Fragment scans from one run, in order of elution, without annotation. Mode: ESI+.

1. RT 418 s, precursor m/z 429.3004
95.0850 25.2 | 135.1177 25.9 | 147.1173 24.6 | 163.1149 16.0 | 175.1405 16.4 | 201.1711 17.1 | 214.1705 15.0 | 319.1876 15.0 | 347.2183 15.7 | 381.7268 21.2 | 384.7413 17.4 | 385.3057 16.0 | 427.2711 20.5 | 429.3029 100.0

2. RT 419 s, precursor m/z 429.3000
81.0678 55.9 | 109.0894 58.8 | 119.0856 98.5 | 130.0493 69.1 | 133.1009 100.0 | 145.0798 60.3 | 158.0727 63.2 | 192.9682 58.8 | 215.1810 80.9 | 270.0326 61.7 | 308.8805 61.7 | 313.9624 67.6 | 328.2258 61.7 | 427.2148 91.2

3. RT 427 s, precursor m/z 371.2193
112.0719 6.0 | 182.1064 5.3 | 225.1743 5.9 | 241.1064 5.8 | 249.1240 5.3 | 275.2025 5.3 | 278.2189 5.5 | 294.2138 5.0 | 337.2545 5.9 | 355.2591 10.8 | 356.2768 9.1 | 369.1971 8.2 | 369.2303 6.8 | 371.2179 100.0

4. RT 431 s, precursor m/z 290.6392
104.1066 62.3 | 112.9895 56.2 | 118.9192 32.5 | 119.0833 16.8 | 131.0017 25.5 | 136.9299 53.6 | 167.0421 27.5 | 180.9587 19.7 | 184.0731 100.0 | 228.9772 18.8 | 240.0998 49.6 | 254.1187 20.9 | 254.9894 25.2 | 282.1329 38.8

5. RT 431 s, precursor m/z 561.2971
86.0975 14.0 | 104.1064 100.0 | 105.1108 7.6 | 146.9819 16.0 | 153.9995 9.3 | 159.1159 4.6 | 177.9992 7.5 | 332.2571 5.8 | 341.1790 8.1 | 359.2560 4.6 | 477.1663 4.4 | 505.2326 98.9 | 506.2363 9.3 | 561.2899 38.7

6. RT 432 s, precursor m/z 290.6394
93.0712 47.6 | 96.0868 38.1 | 112.9915 91.4 | 115.0585 44.8 | 117.0661 88.6 | 141.0450 41.9 | 147.0813 36.2 | 160.0614 43.8 | 167.0512 36.2 | 172.9467 36.2 | 184.0730 100.0 | 240.0980 60.0 | 241.1085 38.1 | 261.2256 38.1

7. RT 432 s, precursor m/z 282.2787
79.0533 12.9 | 86.0849 13.3 | 95.0866 22.7 | 125.0201 15.4 | 133.0646 14.0 | 175.1459 16.8 | 205.1938 13.3 | 216.9758 17.8 | 245.2290 12.9 | 249.0256 14.0 | 252.2649 12.9 | 263.2171 11.9 | 264.2752 12.2 | 282.2827 100.0

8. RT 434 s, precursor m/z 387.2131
95.0826 8.3 | 157.0990 8.1 | 178.1642 7.8 | 205.1235 9.0 | 209.0828 8.1 | 217.1253 8.8 | 221.1337 8.1 | 227.0386 10.2 | 247.0837 9.0 | 251.1299 8.8 | 357.1456 10.7 | 385.2271 10.4 | 385.3161 29.2 | 387.2145 100.0

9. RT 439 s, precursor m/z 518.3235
91.0493 4.8 | 104.1065 39.2 | 105.1090 9.8 | 146.9821 23.2 | 184.0750 89.2 | 239.0868 5.7 | 258.1111 10.8 | 311.2567 14.9 | 367.9377 5.9 | 457.1090 5.8 | 457.2315 16.7 | 458.2393 7.2 | 516.3082 52.7 | 518.3266 100.0

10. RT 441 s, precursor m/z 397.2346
81.0691 10.5 | 95.0838 19.2 | 123.0779 9.4 | 157.0628 11.4 | 165.1223 9.8 | 184.1314 9.4 | 191.0996 8.7 | 283.0820 9.1 | 294.7932 13.2 | 298.2348 18.5 | 298.7392 27.7 | 357.1194 10.7 | 395.2171 17.4 | 397.2368 100.0

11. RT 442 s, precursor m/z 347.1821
99.0394 4.6 | 118.0846 3.8 | 128.0593 4.5 | 133.1028 4.0 | 141.0697 4.4 | 149.0620 10.4 | 157.1040 4.0 | 185.1319 5.0 | 256.9254 4.7 | 281.1857 4.3 | 290.0928 4.3 | 291.1534 5.6 | 305.1306 12.8 | 347.1844 100.0

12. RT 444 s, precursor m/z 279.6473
86.0970 32.7 | 104.1060 21.4 | 112.9911 14.6 | 125.0003 55.7 | 136.9307 20.4 | 154.9414 12.2 | 162.9457 14.0 | 166.0627 10.7 | 180.9562 14.3 | 181.0265 23.9 | 184.0725 73.0 | 198.9677 15.2 | 240.1011 100.0 | 241.1083 10.9

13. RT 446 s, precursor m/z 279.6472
86.0951 35.8 | 104.1078 15.7 | 112.9924 14.0 | 118.9203 13.7 | 124.9989 43.8 | 130.9999 10.0 | 136.9293 21.5 | 151.8929 8.9 | 162.9472 11.8 | 166.0607 9.0 | 181.0235 20.8 | 184.0724 67.7 | 240.0987 100.0 | 241.0973 10.8

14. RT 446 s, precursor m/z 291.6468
81.0690 12.9 | 86.0966 29.3 | 104.1058 37.4 | 124.9999 63.8 | 136.9301 18.3 | 154.9420 12.0 | 162.9441 26.2 | 180.9554 24.5 | 181.0276 20.1 | 184.0727 67.7 | 215.0611 14.8 | 216.9814 11.2 | 240.0988 100.0 | 255.1295 13.3

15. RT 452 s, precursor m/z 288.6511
81.0703 21.5 | 86.0963 12.0 | 104.1059 26.7 | 125.0005 21.0 | 153.0237 10.6 | 179.0500 11.9 | 184.0746 100.0 | 196.9287 13.0 | 237.9927 20.2 | 240.1002 52.3 | 256.0018 15.8 | 258.0072 14.6 | 280.1514 12.5 | 287.1395 22.9

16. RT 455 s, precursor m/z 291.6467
86.0969 32.8 | 91.0521 12.4 | 104.1063 60.2 | 112.9916 29.4 | 118.9206 24.5 | 136.9312 24.6 | 149.0103 12.0 | 154.9411 20.7 | 162.9469 52.4 | 180.9539 22.2 | 184.0733 100.0 | 198.9693 28.4 | 240.0983 24.9 | 254.9982 12.9

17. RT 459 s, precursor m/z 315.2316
104.1085 39.0 | 117.0712 31.5 | 129.0679 66.9 | 131.0828 43.4 | 142.0760 40.6 | 143.0878 35.4 | 155.0874 46.6 | 184.0705 28.3 | 199.1064 45.0 | 240.0969 51.0 | 241.1036 43.8 | 277.1532 33.5 | 283.2089 72.9 | 315.2282 100.0

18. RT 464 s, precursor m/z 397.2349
85.0273 21.8 | 119.0872 5.7 | 173.1307 3.1 | 283.1663 3.5 | 296.2929 10.5 | 334.2511 3.2 | 337.2133 5.1 | 339.2545 5.3 | 379.1996 3.3 | 379.3146 5.5 | 395.2254 10.2 | 395.2788 6.5 | 395.7227 4.2 | 397.2367 100.0

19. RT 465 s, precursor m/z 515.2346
104.1070 25.8 | 184.0726 73.3 | 237.0939 14.8 | 238.1020 19.9 | 250.1035 11.1 | 320.1440 14.2 | 338.1553 60.4 | 339.1599 11.8 | 380.2011 90.3 | 381.2048 30.9 | 406.1814 61.8 | 407.1881 11.7 | 459.2496 9.0 | 515.2336 100.0

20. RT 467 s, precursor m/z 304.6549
104.1049 26.8 | 112.9911 22.7 | 124.9994 56.9 | 136.9359 23.8 | 167.0416 15.6 | 173.1314 14.1 | 184.0738 100.0 | 210.9715 17.5 | 212.2394 14.9 | 224.1001 15.2 | 228.9860 17.8 | 240.1002 36.4 | 282.0309 14.9 | 296.1478 16.4

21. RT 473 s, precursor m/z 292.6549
86.0959 17.9 | 104.1079 69.0 | 112.9895 24.7 | 118.9203 19.5 | 124.9995 20.6 | 136.9286 15.3 | 149.0113 13.4 | 162.9482 35.3 | 180.9556 20.4 | 184.0732 100.0 | 216.9757 14.3 | 228.9796 20.7 | 240.0983 45.5 | 284.1535 41.0

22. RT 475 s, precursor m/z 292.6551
95.0870 53.8 | 112.9888 95.7 | 118.9220 76.4 | 136.9293 100.0 | 140.9225 45.2 | 159.0681 61.3 | 162.9455 66.7 | 184.0749 67.7 | 195.8420 54.8 | 198.9667 61.3 | 240.1065 69.9 | 241.1114 57.0 | 257.0543 44.1 | 291.1401 47.3

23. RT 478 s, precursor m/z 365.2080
86.0962 8.1 | 101.0609 8.7 | 102.0929 10.0 | 131.0835 8.1 | 131.9306 8.7 | 150.8871 9.1 | 151.0753 7.5 | 170.0860 8.7 | 208.1054 8.3 | 264.9178 8.1 | 302.1951 9.1 | 302.8572 8.3 | 345.2305 7.5 | 365.2079 100.0

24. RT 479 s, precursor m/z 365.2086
79.0506 16.8 | 143.0854 23.6 | 145.0996 13.2 | 184.0703 24.3 | 185.0703 13.2 | 211.0825 13.9 | 214.0931 13.2 | 281.1807 12.9 | 286.1662 15.4 | 312.2589 15.4 | 321.1513 13.6 | 358.9715 13.9 | 363.3133 15.7 | 365.2064 100.0

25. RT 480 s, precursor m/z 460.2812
81.0689 13.0 | 118.0893 9.3 | 140.0698 8.2 | 145.9966 13.0 | 176.9958 13.5 | 237.1655 8.4 | 285.1842 9.5 | 312.2745 10.9 | 314.2236 9.0 | 319.2596 11.0 | 343.1786 10.5 | 399.2306 15.1 | 417.2365 65.7 | 460.2796 100.0

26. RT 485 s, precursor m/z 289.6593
83.0854 28.3 | 86.0953 30.2 | 104.1040 21.6 | 125.0001 25.5 | 159.0220 18.9 | 167.0344 14.1 | 179.0132 17.5 | 181.0275 18.5 | 184.0738 100.0 | 203.0280 14.1 | 214.9370 15.7 | 237.9966 25.9 | 240.0993 22.6 | 256.0035 36.5

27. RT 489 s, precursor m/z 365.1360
111.1185 1.9 | 117.0675 1.5 | 124.1208 1.7 | 152.0685 1.8 | 171.1218 1.5 | 175.1430 1.7 | 192.9579 1.5 | 210.8586 1.5 | 225.0971 1.5 | 228.1754 1.7 | 283.2068 1.5 | 318.1630 1.5 | 363.2158 2.3 | 365.1376 100.0

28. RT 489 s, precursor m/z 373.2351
105.0345 5.1 | 133.0648 6.1 | 148.9802 5.7 | 169.0949 6.8 | 177.0098 10.3 | 177.0911 7.9 | 263.1001 6.6 | 269.0712 5.8 | 272.1458 5.8 | 338.2256 5.4 | 353.3021 5.1 | 364.2908 11.7 | 371.2188 45.9 | 373.2362 100.0

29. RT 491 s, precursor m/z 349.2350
93.0683 3.8 | 119.0858 5.3 | 129.0508 5.4 | 143.0688 4.1 | 149.1299 3.6 | 171.1160 5.2 | 185.1305 3.5 | 189.1641 17.1 | 241.1927 5.1 | 283.2046 3.8 | 299.1987 3.6 | 301.2160 4.9 | 302.2207 4.7 | 349.2350 100.0

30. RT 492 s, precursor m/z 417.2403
86.0917 40.4 | 123.1201 38.6 | 130.0628 42.1 | 152.1481 39.5 | 155.0075 79.8 | 184.0773 57.9 | 189.1685 40.4 | 215.1602 38.6 | 233.9619 40.4 | 263.2367 66.7 | 321.1445 100.0 | 321.2021 42.1 | 362.2631 42.1 | 415.2527 66.7

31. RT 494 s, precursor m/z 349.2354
104.1071 13.7 | 107.0473 11.1 | 129.0573 8.7 | 145.0664 12.6 | 149.0976 12.2 | 151.1188 9.3 | 161.0943 10.7 | 177.0870 12.4 | 184.0717 15.8 | 207.1793 8.9 | 263.1299 10.6 | 273.2208 10.6 | 347.2178 8.9 | 349.2366 100.0

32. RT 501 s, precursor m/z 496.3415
86.0974 13.5 | 104.1061 66.9 | 105.1106 7.2 | 125.0002 26.5 | 181.0240 11.8 | 184.0731 100.0 | 185.0744 5.3 | 186.0775 4.5 | 240.0988 9.6 | 353.3081 5.0 | 359.1945 3.7 | 478.3351 7.1 | 494.3634 72.5 | 496.3429 49.2

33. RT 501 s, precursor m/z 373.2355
91.0549 5.1 | 101.0628 5.8 | 119.0509 6.6 | 161.0257 6.0 | 190.9537 5.7 | 211.0911 5.9 | 211.1507 8.0 | 313.2957 9.2 | 317.1782 6.2 | 331.3038 6.5 | 341.2647 6.6 | 371.2143 13.0 | 371.2643 12.7 | 373.2382 100.0

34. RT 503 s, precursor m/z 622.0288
83.0858 6.8 | 181.0891 6.0 | 184.0692 17.7 | 228.9079 6.8 | 273.0283 6.2 | 287.9555 7.1 | 301.1371 7.1 | 338.2600 8.6 | 540.0149 14.7 | 583.3943 6.2 | 601.4104 6.0 | 619.2705 7.5 | 620.4275 17.7 | 622.0278 100.0

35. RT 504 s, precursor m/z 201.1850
83.0439 21.1 | 85.0643 22.2 | 89.0622 20.5 | 97.0647 20.5 | 97.1008 26.3 | 103.0754 45.6 | 107.0872 24.6 | 120.9567 24.0 | 155.9835 31.6 | 156.9960 23.4 | 163.1453 22.2 | 175.9760 23.4 | 183.1723 45.6 | 201.1825 100.0

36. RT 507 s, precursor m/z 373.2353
82.9446 4.4 | 91.0545 4.5 | 176.0829 4.4 | 180.9575 7.7 | 184.0737 6.0 | 222.0147 4.3 | 264.2661 4.9 | 271.0886 5.6 | 323.2101 4.4 | 349.0003 4.9 | 355.2754 4.6 | 371.2118 11.9 | 371.2751 38.1 | 373.2366 100.0

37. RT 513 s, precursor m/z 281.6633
86.1006 16.2 | 100.0993 15.3 | 101.0942 14.1 | 111.1197 16.2 | 118.9184 21.3 | 125.0030 16.2 | 140.9221 14.1 | 154.9373 15.6 | 156.0150 13.2 | 162.9475 21.9 | 184.0731 69.7 | 240.1010 100.0 | 241.0193 15.6 | 241.1051 16.2

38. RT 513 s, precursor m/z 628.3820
122.0582 93.2 | 184.0741 39.3 | 188.0916 47.5 | 206.1030 34.2 | 220.0396 24.3 | 258.9994 16.1 | 276.0681 29.1 | 291.8612 16.7 | 544.3397 100.0 | 545.3481 23.2 | 546.3608 28.0 | 556.3396 15.8 | 592.3666 44.6 | 628.3848 57.9

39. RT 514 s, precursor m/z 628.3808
122.0620 35.0 | 134.0592 20.7 | 152.0424 17.0 | 152.0717 21.9 | 184.0754 27.7 | 188.0903 86.3 | 220.0278 16.7 | 306.0792 17.0 | 544.3397 100.0 | 545.3419 30.7 | 546.3461 27.7 | 574.3519 21.6 | 592.3783 22.2 | 610.3773 32.2

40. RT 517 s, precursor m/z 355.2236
99.0836 63.8 | 131.0853 58.6 | 136.0102 69.0 | 139.1115 70.7 | 181.0472 65.5 | 184.0797 100.0 | 187.1416 74.1 | 196.9151 60.3 | 274.0744 87.9 | 299.2011 63.8 | 331.1930 79.3 | 332.2258 60.3 | 340.1285 75.9 | 353.1902 62.0

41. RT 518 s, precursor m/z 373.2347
107.0836 11.5 | 155.0199 10.4 | 161.1357 11.0 | 162.9477 14.1 | 171.0496 10.7 | 187.0785 12.5 | 205.0804 13.6 | 279.0295 12.3 | 293.1887 11.7 | 310.9635 13.6 | 313.2892 10.2 | 331.2979 12.3 | 371.2554 11.7 | 373.2381 100.0

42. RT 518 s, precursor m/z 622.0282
104.1068 17.9 | 175.0746 10.2 | 184.0729 45.8 | 191.1092 18.8 | 205.1209 9.5 | 290.9409 11.1 | 331.9587 9.0 | 341.3059 12.7 | 443.2501 17.2 | 444.2547 10.4 | 540.0015 24.3 | 619.2863 9.0 | 620.3890 10.1 | 622.0287 100.0

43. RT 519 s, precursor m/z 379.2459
165.0848 8.7 | 175.1494 13.1 | 209.1116 11.5 | 230.9290 10.1 | 263.2487 9.2 | 298.9301 13.1 | 313.3269 10.6 | 315.0846 10.9 | 331.2225 9.2 | 347.2154 8.7 | 357.2211 11.7 | 359.1769 11.5 | 359.6688 8.7 | 379.2491 100.0

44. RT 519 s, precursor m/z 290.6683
107.0859 57.1 | 116.9840 34.8 | 135.1110 35.7 | 139.0328 42.0 | 150.0401 36.6 | 167.0452 100.0 | 184.0719 61.6 | 189.1638 50.0 | 198.9730 44.7 | 269.0488 35.7 | 270.9693 44.7 | 272.9954 50.9 | 274.0477 36.6 | 282.1709 64.3

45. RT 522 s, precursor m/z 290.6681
81.0705 72.2 | 93.0702 79.6 | 99.1167 63.9 | 104.1092 53.7 | 109.1006 72.2 | 118.9194 50.9 | 121.1014 87.9 | 135.1154 100.0 | 162.9482 50.9 | 166.0644 70.4 | 167.0510 73.1 | 184.0768 90.7 | 256.0297 48.1 | 272.9938 48.1

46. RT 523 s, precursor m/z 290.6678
85.1020 52.7 | 86.1024 65.6 | 93.0687 80.7 | 95.0858 64.5 | 98.9768 55.9 | 107.0865 100.0 | 121.0987 90.3 | 133.1030 47.3 | 149.1371 93.6 | 162.9503 52.7 | 174.9934 60.2 | 234.9541 60.2 | 240.1025 74.2 | 241.1027 53.8

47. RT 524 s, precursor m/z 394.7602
93.0717 11.7 | 118.9197 12.8 | 130.9980 14.2 | 162.9450 14.9 | 180.9562 11.0 | 184.0727 46.9 | 210.9713 17.1 | 283.1626 16.9 | 290.8734 13.5 | 291.1690 57.4 | 299.6714 100.0 | 300.1776 40.1 | 302.1802 11.7 | 341.2351 13.3

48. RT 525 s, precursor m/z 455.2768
125.0004 4.9 | 184.0707 9.8 | 193.1144 4.8 | 209.1924 4.3 | 210.0690 4.0 | 218.0526 4.7 | 218.1025 3.9 | 290.6856 5.5 | 291.1659 5.8 | 342.1631 4.1 | 452.3786 9.5 | 453.2885 4.5 | 453.3841 3.9 | 455.2769 100.0

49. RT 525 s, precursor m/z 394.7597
83.0531 16.0 | 112.9895 15.7 | 143.0958 11.3 | 184.0718 22.1 | 189.0448 10.3 | 283.1588 12.4 | 291.1701 31.7 | 299.6730 100.0 | 308.6933 14.6 | 311.2401 10.8 | 347.1081 11.5 | 357.1584 16.9 | 392.3150 14.3 | 393.1983 21.8

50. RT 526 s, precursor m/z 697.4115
104.1040 2.4 | 122.0700 2.2 | 124.9982 7.8 | 170.0969 3.1 | 183.0615 6.3 | 184.0731 100.0 | 271.1154 3.9 | 271.1519 2.5 | 363.2507 2.2 | 447.2191 3.0 | 515.4768 2.7 | 626.3510 2.4 | 693.4856 7.7 | 697.4131 96.1

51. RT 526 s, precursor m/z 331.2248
95.0155 12.0 | 97.0998 10.7 | 105.0702 11.5 | 115.0204 10.7 | 151.0932 12.0 | 209.1871 12.2 | 240.0948 14.3 | 255.0002 17.6 | 256.0131 12.2 | 258.0015 15.3 | 270.2062 13.5 | 308.6629 14.0 | 329.1529 16.1 | 331.2267 100.0

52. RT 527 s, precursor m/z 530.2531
115.0762 4.1 | 238.1007 11.4 | 250.1024 9.5 | 264.1152 4.4 | 276.1178 5.3 | 292.1505 6.9 | 320.1437 18.7 | 352.1721 28.7 | 353.1726 5.5 | 394.2193 100.0 | 395.2209 25.7 | 420.2021 25.5 | 421.2019 4.5 | 530.2530 24.0

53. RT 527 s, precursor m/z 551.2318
89.0606 8.3 | 104.1061 5.0 | 124.9982 7.1 | 184.0732 59.0 | 185.0781 6.4 | 417.1267 6.5 | 420.1811 6.8 | 420.2615 5.3 | 508.1819 14.2 | 524.3713 6.3 | 538.0042 6.4 | 548.3642 7.4 | 549.3800 8.5 | 551.2350 100.0

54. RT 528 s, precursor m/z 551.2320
86.0961 15.2 | 104.1076 14.0 | 125.0032 14.5 | 184.0737 84.6 | 185.0800 13.5 | 259.1691 33.6 | 260.1721 11.1 | 291.1681 15.4 | 369.3262 16.8 | 419.3540 12.6 | 508.1704 19.7 | 532.3743 13.3 | 548.3676 16.8 | 551.2327 100.0

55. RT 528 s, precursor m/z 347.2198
79.0573 7.5 | 93.0681 7.8 | 95.0835 8.3 | 169.1295 5.0 | 173.0892 6.3 | 175.1435 5.0 | 178.1283 5.4 | 185.1345 6.3 | 215.1434 5.0 | 241.1950 7.9 | 288.2471 5.1 | 328.2648 5.2 | 345.2137 10.5 | 347.2230 100.0

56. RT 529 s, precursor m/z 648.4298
104.1030 11.7 | 121.0621 7.9 | 125.0016 9.7 | 129.0702 7.7 | 147.0808 8.5 | 184.0740 71.9 | 185.0769 12.6 | 195.0648 8.2 | 233.1884 10.7 | 265.1770 13.0 | 287.1473 8.0 | 574.3847 7.7 | 646.4103 35.8 | 648.4305 100.0

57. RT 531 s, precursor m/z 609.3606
170.0513 2.7 | 184.0762 12.5 | 209.9308 3.0 | 265.0818 2.7 | 369.7404 2.6 | 413.3795 3.0 | 433.2455 2.8 | 449.2532 2.7 | 478.2330 2.6 | 606.3966 5.3 | 606.4276 6.3 | 607.4365 3.7 | 607.4785 3.8 | 609.3605 100.0

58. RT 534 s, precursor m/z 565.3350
81.0655 4.6 | 101.0532 4.4 | 124.9988 6.5 | 139.0404 4.9 | 184.0735 7.8 | 207.1405 4.5 | 283.1219 4.4 | 337.1933 5.0 | 421.7516 4.7 | 476.2990 5.9 | 552.4667 5.9 | 562.3903 5.4 | 563.3884 4.8 | 565.3359 100.0

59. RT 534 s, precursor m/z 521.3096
86.0605 2.9 | 86.0976 4.1 | 104.1062 31.0 | 105.1104 2.6 | 125.0000 8.2 | 166.0607 2.2 | 184.0742 100.0 | 185.0794 2.7 | 203.0044 2.0 | 506.3594 6.9 | 519.3253 2.0 | 521.3080 48.2

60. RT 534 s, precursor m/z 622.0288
112.0684 7.1 | 161.1331 6.7 | 184.0736 28.3 | 204.9763 8.6 | 208.9227 8.8 | 246.9150 10.1 | 269.1905 6.5 | 274.9332 7.2 | 540.0121 20.7 | 556.6990 6.7 | 619.2814 12.0 | 619.4341 56.8 | 620.4210 14.5 | 622.0298 100.0

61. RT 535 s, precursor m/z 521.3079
104.1069 35.1 | 107.0862 2.3 | 124.9992 17.9 | 151.1102 2.2 | 166.0609 3.5 | 184.0736 100.0 | 185.0788 2.3 | 199.0605 2.1 | 271.1610 2.5 | 341.3116 3.9 | 506.3560 5.3 | 521.3085 66.2

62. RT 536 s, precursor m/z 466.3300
173.1381 12.0 | 184.0740 34.3 | 187.1455 13.7 | 294.3145 32.4 | 295.3173 26.3 | 312.3284 18.7 | 411.3223 12.6 | 429.3368 14.6 | 430.3396 15.9 | 445.3123 12.8 | 447.3501 13.3 | 451.3426 15.4 | 464.3433 12.3 | 466.3318 100.0

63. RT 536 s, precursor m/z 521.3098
86.0980 6.8 | 104.1071 40.6 | 125.0001 8.2 | 184.0727 100.0 | 185.0787 4.0 | 258.1091 4.3 | 341.3162 3.0 | 487.3303 2.6 | 501.4023 2.3 | 506.3606 5.5 | 511.3898 3.0 | 518.3687 6.2 | 519.3227 2.1 | 521.3088 32.5

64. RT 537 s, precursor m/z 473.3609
95.0860 21.5 | 107.0848 9.5 | 119.0827 6.4 | 121.0624 6.3 | 184.0746 16.6 | 249.1459 7.4 | 273.1803 7.8 | 305.2436 7.8 | 323.2380 6.9 | 343.2709 6.5 | 365.2642 9.0 | 437.3425 7.8 | 455.3556 9.3 | 473.3575 100.0

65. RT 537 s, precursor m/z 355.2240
86.0564 10.6 | 99.0623 8.0 | 114.0822 7.1 | 140.9851 9.7 | 147.1011 9.1 | 182.1173 6.7 | 184.0729 14.2 | 216.1514 7.3 | 284.1740 8.2 | 289.1187 8.4 | 331.3061 14.9 | 336.1397 7.1 | 353.2082 9.3 | 355.2281 100.0

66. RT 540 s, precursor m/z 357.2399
107.0852 3.4 | 152.1052 3.1 | 184.0706 6.5 | 189.1250 3.5 | 192.8890 3.4 | 251.1744 3.7 | 262.2534 4.1 | 264.2627 5.0 | 308.2757 3.6 | 319.2543 3.2 | 326.6768 3.1 | 355.2532 7.2 | 355.2819 14.4 | 357.2394 100.0

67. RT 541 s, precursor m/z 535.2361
86.0958 2.0 | 104.1061 3.8 | 116.0682 1.5 | 153.0880 1.3 | 184.0742 10.8 | 185.0753 1.6 | 189.0035 1.2 | 296.1671 1.1 | 313.3034 1.3 | 393.2653 1.7 | 520.3788 1.1 | 532.3702 1.9 | 533.3723 2.0 | 535.2385 100.0

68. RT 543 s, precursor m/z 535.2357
104.1067 7.0 | 124.9989 10.0 | 184.0728 16.5 | 221.1491 6.1 | 233.1540 7.2 | 310.2436 8.3 | 363.2898 7.2 | 381.2750 5.8 | 410.2857 6.3 | 452.8000 5.8 | 462.3711 7.9 | 532.3702 14.1 | 533.3270 7.2 | 535.2385 100.0

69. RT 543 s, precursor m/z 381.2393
107.0867 2.5 | 121.0587 2.3 | 134.0976 4.0 | 145.0976 4.6 | 161.0954 2.8 | 183.1319 2.4 | 184.0766 4.0 | 237.1170 3.3 | 283.0389 3.2 | 288.6989 2.5 | 312.2405 3.4 | 352.6925 3.1 | 363.2908 4.3 | 381.2402 100.0

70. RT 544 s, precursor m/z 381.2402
93.0668 3.7 | 120.0697 4.9 | 149.0216 4.7 | 179.1800 3.9 | 195.1260 5.6 | 206.0720 3.7 | 211.8701 3.6 | 294.2178 4.0 | 305.2554 4.4 | 338.1579 4.6 | 343.2551 4.9 | 365.3593 3.9 | 379.2432 4.9 | 381.2387 100.0

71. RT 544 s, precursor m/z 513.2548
86.0948 10.1 | 104.1061 33.7 | 124.9993 17.1 | 184.0746 37.2 | 320.1402 9.5 | 339.1755 11.3 | 394.2185 43.2 | 395.2174 15.5 | 420.1873 10.8 | 421.2027 11.0 | 451.1031 9.7 | 510.3909 100.0 | 511.3967 44.3 | 513.2497 45.8

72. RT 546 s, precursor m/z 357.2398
93.0715 4.7 | 113.0614 2.6 | 131.0865 4.6 | 167.1037 2.7 | 168.1072 2.8 | 184.0793 10.7 | 187.0717 3.0 | 187.1533 2.8 | 251.1320 2.8 | 281.1366 2.9 | 285.2113 2.7 | 319.2639 4.3 | 355.2813 14.1 | 357.2417 100.0

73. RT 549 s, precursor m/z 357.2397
81.0755 10.9 | 83.0822 7.5 | 111.1148 12.9 | 124.9961 8.4 | 183.1210 9.3 | 184.0777 9.5 | 239.1197 8.8 | 240.1068 8.6 | 244.2172 8.2 | 246.2257 7.7 | 262.2572 10.7 | 263.2508 9.5 | 355.2856 70.1 | 357.2437 100.0

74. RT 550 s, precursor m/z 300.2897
83.0833 10.6 | 85.1016 8.8 | 95.0867 13.5 | 97.0545 9.9 | 113.0579 8.3 | 128.0163 9.2 | 133.1002 9.0 | 153.1304 9.0 | 161.1333 9.0 | 163.1529 8.3 | 268.1066 9.2 | 282.2791 13.3 | 283.2719 13.5 | 300.2932 100.0

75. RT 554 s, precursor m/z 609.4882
133.0977 13.6 | 141.0701 11.5 | 145.0980 11.2 | 159.1176 10.1 | 184.0740 10.4 | 199.1459 10.5 | 239.1755 12.3 | 293.2480 13.2 | 301.1345 10.1 | 333.2299 11.4 | 478.3242 10.7 | 545.4354 9.9 | 577.4673 14.5 | 609.4902 100.0

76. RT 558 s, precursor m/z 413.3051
95.0872 7.7 | 105.0692 7.8 | 125.0049 8.6 | 130.0526 7.2 | 134.1018 6.5 | 147.0764 8.2 | 149.0974 7.0 | 155.1395 6.3 | 173.1397 6.2 | 277.2158 12.6 | 337.1968 7.8 | 367.2922 14.5 | 380.2744 11.5 | 413.3076 100.0

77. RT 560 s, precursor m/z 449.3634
81.0702 20.2 | 104.1050 19.9 | 123.0435 25.4 | 161.1314 30.6 | 199.0667 19.2 | 241.1921 19.2 | 277.2145 20.5 | 319.2271 24.1 | 387.3320 31.6 | 389.3388 42.7 | 390.3446 24.8 | 413.3386 39.7 | 431.3499 100.0 | 449.3684 66.5

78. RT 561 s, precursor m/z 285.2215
129.0701 18.9 | 131.0823 6.0 | 141.0684 5.1 | 145.1002 13.7 | 157.0990 6.3 | 169.1037 5.7 | 173.0966 4.0 | 173.1298 6.4 | 183.1125 6.4 | 197.1315 5.1 | 215.1450 6.1 | 267.2083 7.4 | 268.2159 4.3 | 285.2227 100.0

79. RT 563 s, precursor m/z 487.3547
111.1203 2.2 | 123.1154 2.7 | 145.1029 2.5 | 161.1299 2.3 | 185.0788 2.6 | 245.2253 2.2 | 281.2472 2.6 | 299.2562 2.9 | 371.2691 2.9 | 449.3718 2.7 | 453.3343 2.3 | 471.3484 3.1 | 485.3221 14.1 | 487.3590 100.0

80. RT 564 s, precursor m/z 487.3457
125.1011 5.2 | 163.1462 4.8 | 184.0723 6.9 | 205.0906 5.0 | 215.0282 4.7 | 261.1806 5.2 | 299.2531 9.4 | 329.2464 4.7 | 404.3620 5.5 | 421.3646 15.3 | 422.3795 4.7 | 473.3589 5.8 | 485.3253 15.9 | 487.3486 100.0

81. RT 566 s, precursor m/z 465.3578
132.1043 37.1 | 291.2359 46.6 | 317.1823 42.6 | 389.3321 42.6 | 401.3484 46.2 | 411.3249 47.6 | 415.3529 55.3 | 427.3250 59.3 | 429.3375 100.0 | 430.3421 38.5 | 447.3492 96.4 | 448.3510 59.6 | 463.3447 48.7 | 465.3526 73.4

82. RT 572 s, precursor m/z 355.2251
81.0692 6.1 | 95.0139 8.4 | 111.0774 6.1 | 117.0671 6.8 | 131.0900 7.3 | 145.1071 6.1 | 175.1089 6.7 | 184.0718 20.7 | 239.1809 7.0 | 264.2678 8.8 | 303.1848 10.1 | 309.2159 6.3 | 310.2302 6.3 | 355.2242 100.0

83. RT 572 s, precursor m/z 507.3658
95.0864 10.1 | 137.0973 5.5 | 149.1338 5.4 | 184.0728 23.2 | 279.2344 13.7 | 294.2371 5.4 | 317.2468 8.5 | 337.2168 5.8 | 339.2510 34.6 | 340.2506 13.4 | 360.0427 5.9 | 453.2065 8.6 | 505.3622 17.7 | 507.3644 100.0

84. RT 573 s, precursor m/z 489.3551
263.0471 36.2 | 264.0490 12.7 | 319.1082 42.5 | 320.1132 11.1 | 375.1714 80.1 | 376.1713 13.5 | 413.3214 7.4 | 431.2350 47.5 | 432.2404 14.9 | 471.3448 6.3 | 473.3519 7.1 | 487.3013 57.1 | 487.3391 100.0 | 489.3590 94.4

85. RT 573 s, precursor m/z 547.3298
184.0773 2.8 | 263.0465 26.5 | 264.0520 4.2 | 319.1082 28.0 | 320.1089 6.3 | 375.1724 69.2 | 376.1778 15.4 | 431.2353 43.0 | 432.2448 8.5 | 433.2381 2.8 | 487.2984 100.0 | 488.3013 25.1 | 489.3091 3.9 | 509.2800 8.3

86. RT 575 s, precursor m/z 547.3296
104.1065 4.9 | 184.0752 10.1 | 263.0461 58.9 | 264.0508 12.4 | 319.1089 46.5 | 320.1111 5.9 | 375.1724 100.0 | 376.1747 25.9 | 377.1808 3.3 | 431.2347 31.2 | 432.2388 8.2 | 487.2977 92.4 | 488.3023 34.0 | 509.2794 3.6

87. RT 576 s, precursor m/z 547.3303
104.1061 4.7 | 184.0730 15.1 | 263.0462 62.8 | 264.0496 10.4 | 319.1086 51.2 | 320.1124 11.4 | 375.1148 4.6 | 375.1721 91.0 | 376.1781 23.8 | 431.2373 32.2 | 432.2370 17.3 | 487.2990 100.0 | 488.3031 30.9 | 509.2811 9.6

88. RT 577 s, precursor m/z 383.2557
120.0805 2.7 | 145.1031 2.7 | 159.1186 1.7 | 169.0994 1.7 | 173.1310 1.5 | 183.1151 1.6 | 193.0837 2.4 | 195.1032 1.8 | 211.1494 1.8 | 336.2348 1.7 | 345.2761 1.6 | 381.2336 1.6 | 381.2894 2.8 | 383.2560 100.0

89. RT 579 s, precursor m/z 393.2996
86.0972 25.9 | 131.0842 26.2 | 175.1485 26.6 | 184.0733 63.5 | 231.2115 55.1 | 277.2182 26.9 | 315.2636 52.5 | 333.2806 58.5 | 347.2949 35.9 | 357.2806 100.0 | 358.2792 41.9 | 375.2948 51.8 | 376.2884 42.5 | 393.2957 47.5

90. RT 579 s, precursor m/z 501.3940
95.0862 17.4 | 109.0996 23.2 | 135.1167 12.0 | 145.1034 12.2 | 157.1035 10.4 | 161.1312 9.3 | 231.2086 10.4 | 263.0464 15.2 | 371.2884 13.2 | 375.1713 18.1 | 483.3877 12.1 | 487.2946 16.0 | 488.3000 10.1 | 501.3931 100.0

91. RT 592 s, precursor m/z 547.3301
184.0729 6.9 | 197.0776 4.3 | 263.0459 46.2 | 319.1121 35.8 | 320.1090 12.2 | 375.1711 62.7 | 376.1776 21.4 | 431.2380 27.0 | 432.2383 19.0 | 487.2978 68.8 | 488.3018 32.7 | 505.3110 5.2 | 509.2767 16.2 | 545.4019 100.0

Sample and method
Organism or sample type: Homo sapiens
MS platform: maXis 4G
Preparation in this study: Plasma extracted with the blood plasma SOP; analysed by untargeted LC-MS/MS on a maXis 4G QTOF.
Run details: clinical group: healthy; material: blood plasma
Dataset: Nobel twin study blood plasma
Accession: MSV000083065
